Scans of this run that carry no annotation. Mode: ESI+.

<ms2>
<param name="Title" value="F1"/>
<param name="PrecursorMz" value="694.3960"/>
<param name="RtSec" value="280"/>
<masses>74.0988 453.1154 509.1849 565.2473 579.5299 621.3054 694.3972</masses>
<heights>7 7 12 8 21 100 96</heights>
</ms2>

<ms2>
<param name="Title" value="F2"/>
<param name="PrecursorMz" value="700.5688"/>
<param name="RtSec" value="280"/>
<masses>133.0871 177.1041 184.0770 269.0940 270.0931 403.2321 429.1703 430.1518 430.1790 459.2784 459.3015 515.3550 571.4326 580.5357 602.5267 622.3060 627.4770 640.2725 640.3047 683.5188 683.5449 700.5660</masses>
<heights>3 3 1 7 6 7 5 3 2 2 4 12 5 2 1 2 6 3 1 2 8 100</heights>
</ms2>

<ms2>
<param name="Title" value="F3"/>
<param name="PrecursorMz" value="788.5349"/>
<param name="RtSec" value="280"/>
<masses>184.0735 277.2092 337.2766 339.2919 383.2414 491.2941 621.2853 621.3113 647.4869 659.4702 753.5032 770.5382 770.5864 771.5161 771.5893 788.5337</masses>
<heights>17 5 100 15 4 5 5 17 11 8 4 13 10 28 16 74</heights>
</ms2>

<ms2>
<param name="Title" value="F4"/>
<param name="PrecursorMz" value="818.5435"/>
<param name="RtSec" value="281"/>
<masses>156.0748 163.1120 184.0741 197.1296 197.1479 197.1703 198.0979 198.1228 198.1566 217.1579 218.1611 219.1738 220.1739 235.1680 236.1679 615.3286 621.2844 621.3170 623.3176 635.4539 645.2858 818.5540</masses>
<heights>1 1 4 1 1 1 1 7 4 5 3 7 2 5 2 2 1 5 6 4 4 100</heights>
</ms2>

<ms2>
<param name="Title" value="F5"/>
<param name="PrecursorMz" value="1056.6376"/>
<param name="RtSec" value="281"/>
<masses>509.1798 565.2466 621.3083 638.3354 1056.6377</masses>
<heights>6 7 100 27 11</heights>
</ms2>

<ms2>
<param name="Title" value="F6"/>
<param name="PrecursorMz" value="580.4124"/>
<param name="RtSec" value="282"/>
<masses>57.0732 225.1857 563.4393 580.4152</masses>
<heights>3 10 4 100</heights>
</ms2>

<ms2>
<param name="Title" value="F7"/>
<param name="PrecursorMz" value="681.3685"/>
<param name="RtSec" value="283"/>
<masses>223.0508 271.2063 279.1137 335.1758 453.1212 509.1832 565.2451 621.3076 681.3687</masses>
<heights>6 5 6 8 12 40 28 100 5</heights>
</ms2>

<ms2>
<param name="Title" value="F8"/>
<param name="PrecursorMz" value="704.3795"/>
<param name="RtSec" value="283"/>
<masses>373.1068 447.1182 509.1967 643.2740 643.2894 644.2891 663.3680 704.3722 704.3871</masses>
<heights>5 4 6 4 13 100 11 6 5</heights>
</ms2>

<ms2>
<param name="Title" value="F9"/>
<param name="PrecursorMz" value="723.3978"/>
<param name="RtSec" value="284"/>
<masses>102.1285 103.1304 510.1822 566.2589 621.3098 622.3111</masses>
<heights>41 7 7 4 18 100</heights>
</ms2>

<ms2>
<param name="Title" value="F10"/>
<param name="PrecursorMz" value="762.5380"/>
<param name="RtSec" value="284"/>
<masses>84.0806 133.0808 141.1417 142.1210 142.1380 169.1004 184.0739 338.1696 364.2764 399.2306 399.2549 450.3023 573.4856 621.4819 643.2925</masses>
<heights>8 4 29 4 13 5 17 7 10 11 42 15 100 18 13</heights>
</ms2>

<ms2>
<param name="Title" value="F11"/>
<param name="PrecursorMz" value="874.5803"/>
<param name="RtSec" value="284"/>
<masses>57.0732 219.1180 254.1509 254.1833 277.2166 313.2723 597.4797 621.3050 649.5148 801.4217 857.4891 857.5345 874.5852</masses>
<heights>3 5 20 7 6 13 58 19 6 2 58 7 100</heights>
</ms2>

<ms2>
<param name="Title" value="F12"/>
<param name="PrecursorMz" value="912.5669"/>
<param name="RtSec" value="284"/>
<masses>292.2349 602.4244 602.9291 638.3361</masses>
<heights>7 100 5 5</heights>
</ms2>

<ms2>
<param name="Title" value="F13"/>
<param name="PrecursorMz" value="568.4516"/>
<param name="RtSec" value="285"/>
<masses>57.0364 57.0722 101.0606 223.0589 224.0549 225.0559 277.2213 279.1153 327.1837 327.2149 439.2995 439.3173 456.1293 512.1891 551.2910</masses>
<heights>6 8 56 19 15 15 29 4 41 5 5 5 24 100 24</heights>
</ms2>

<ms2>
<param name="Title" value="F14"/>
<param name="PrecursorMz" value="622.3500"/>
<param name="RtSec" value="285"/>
<masses>215.1429 216.1457 223.0511 224.0553 271.2049 272.2086 279.1136 280.1161 335.1775 336.1786 397.0586 398.0609 433.1538 434.1573 453.1211 454.1247 509.1837 510.1867 565.2437 566.2492</masses>
<heights>4 4 20 9 7 10 13 12 10 15 4 5 4 5 15 26 29 100 13 70</heights>
</ms2>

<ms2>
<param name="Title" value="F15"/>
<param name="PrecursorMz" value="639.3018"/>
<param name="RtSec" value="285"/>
<masses>223.0517 336.1802 454.1251 509.1843 510.1873 565.2444 566.2496 621.3073 622.3109</masses>
<heights>5 4 7 12 30 6 24 11 100</heights>
</ms2>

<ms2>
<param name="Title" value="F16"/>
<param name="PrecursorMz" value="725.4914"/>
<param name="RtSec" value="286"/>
<masses>102.1282 643.2914 684.2391 725.4926</masses>
<heights>6 100 11 70</heights>
</ms2>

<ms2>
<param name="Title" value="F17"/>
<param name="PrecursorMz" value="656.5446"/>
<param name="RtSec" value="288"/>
<masses>100.1138 119.0864 121.0649 133.0861 165.0896 177.1139 277.2136 315.1805 333.2745 359.2059 383.2401 415.2672 467.3726 471.3297 527.3944 583.2502 583.4557 639.3221 639.3605 639.4273 639.5134 656.5419</masses>
<heights>1 1 1 1 2 1 1 1 1 13 1 3 2 17 7 1 5 3 1 5 8 100</heights>
</ms2>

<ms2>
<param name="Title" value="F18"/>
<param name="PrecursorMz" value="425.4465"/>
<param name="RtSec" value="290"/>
<masses>88.1139 239.1470 338.3373 365.0326 425.4491</masses>
<heights>100 28 61 14 47</heights>
</ms2>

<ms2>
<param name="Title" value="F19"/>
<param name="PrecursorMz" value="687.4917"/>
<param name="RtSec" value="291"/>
<masses>59.0646 627.3141 645.3405 687.4895</masses>
<heights>2 38 2 100</heights>
</ms2>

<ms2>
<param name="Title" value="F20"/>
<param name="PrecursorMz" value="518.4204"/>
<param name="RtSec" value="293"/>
<masses>83.0824 83.0912 100.1137 518.4155</masses>
<heights>4 3 37 100</heights>
</ms2>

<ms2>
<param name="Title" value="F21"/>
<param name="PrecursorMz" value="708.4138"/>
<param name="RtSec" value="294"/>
<masses>88.0773 88.1135 89.0627 133.0827 233.1877 277.2171 579.3354 621.3091 691.4608 708.4120</masses>
<heights>2 20 1 1 1 4 1 1 13 100</heights>
</ms2>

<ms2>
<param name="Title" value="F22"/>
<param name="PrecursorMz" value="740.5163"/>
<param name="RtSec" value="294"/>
<masses>57.0722 131.0669 184.0771 233.1929 235.1421 253.2133 259.2112 261.2216 277.2191 389.3430 392.2895 599.4663 723.4878</masses>
<heights>58 8 18 20 10 100 11 11 94 26 52 65 71</heights>
</ms2>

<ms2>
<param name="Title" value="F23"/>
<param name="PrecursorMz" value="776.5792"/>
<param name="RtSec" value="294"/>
<masses>89.0591 177.1177 184.0719 219.1732 269.0918 271.1971 647.4138 677.3713 759.5593 768.0219 776.5754</masses>
<heights>1 2 15 1 2 1 6 9 6 1 100</heights>
</ms2>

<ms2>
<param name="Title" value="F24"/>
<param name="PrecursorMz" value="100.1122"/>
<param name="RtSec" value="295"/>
<masses>55.0580 83.0883 100.1146</masses>
<heights>97 84 100</heights>
</ms2>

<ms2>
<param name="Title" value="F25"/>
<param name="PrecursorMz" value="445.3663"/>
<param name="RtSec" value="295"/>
<masses>134.0936 165.0892 315.1767 316.1904 385.3518 417.3658 428.3100 445.3699</masses>
<heights>9 8 39 44 19 20 100 62</heights>
</ms2>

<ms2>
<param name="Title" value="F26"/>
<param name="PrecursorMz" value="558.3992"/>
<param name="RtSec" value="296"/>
<masses>57.0722 87.0474 103.0442 121.0665 135.0777 147.0767 159.1127 165.0894 175.1020 177.1295 179.0611 191.1051 233.1067 233.1921 235.1086 277.2112 333.2754 409.7374 465.7922 493.8283 558.3983</masses>
<heights>2 1 1 2 1 1 1 3 1 2 1 1 1 2 1 3 3 3 3 2 100</heights>
</ms2>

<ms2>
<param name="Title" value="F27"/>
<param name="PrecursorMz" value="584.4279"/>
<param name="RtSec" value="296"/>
<masses>57.0704 119.0548 273.1880 584.4291</masses>
<heights>2 5 10 100</heights>
</ms2>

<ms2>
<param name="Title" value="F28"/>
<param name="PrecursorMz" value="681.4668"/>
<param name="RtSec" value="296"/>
<masses>335.1826 509.1807 565.2394 621.3063 681.4633</masses>
<heights>4 12 8 100 54</heights>
</ms2>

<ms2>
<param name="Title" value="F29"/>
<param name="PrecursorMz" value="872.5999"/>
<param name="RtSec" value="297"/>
<masses>57.0752 59.0629 175.0992 259.2055 277.2096 389.3320 455.1914 872.5923</masses>
<heights>1 2 1 1 3 3 1 100</heights>
</ms2>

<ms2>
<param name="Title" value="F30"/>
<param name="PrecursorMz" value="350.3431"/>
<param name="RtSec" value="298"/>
<masses>88.1154 98.9831 112.0718 112.0793 225.0962 332.9913 350.3380</masses>
<heights>1 4 3 4 6 2 100</heights>
</ms2>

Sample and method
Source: Rattus norvegicus
Sample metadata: material: isolated skeletal muscle mitochondria (gastrocnemius); treatment: 10 minutes exercise; method: positive mode; strain: high capacity runner (HCR)
Title: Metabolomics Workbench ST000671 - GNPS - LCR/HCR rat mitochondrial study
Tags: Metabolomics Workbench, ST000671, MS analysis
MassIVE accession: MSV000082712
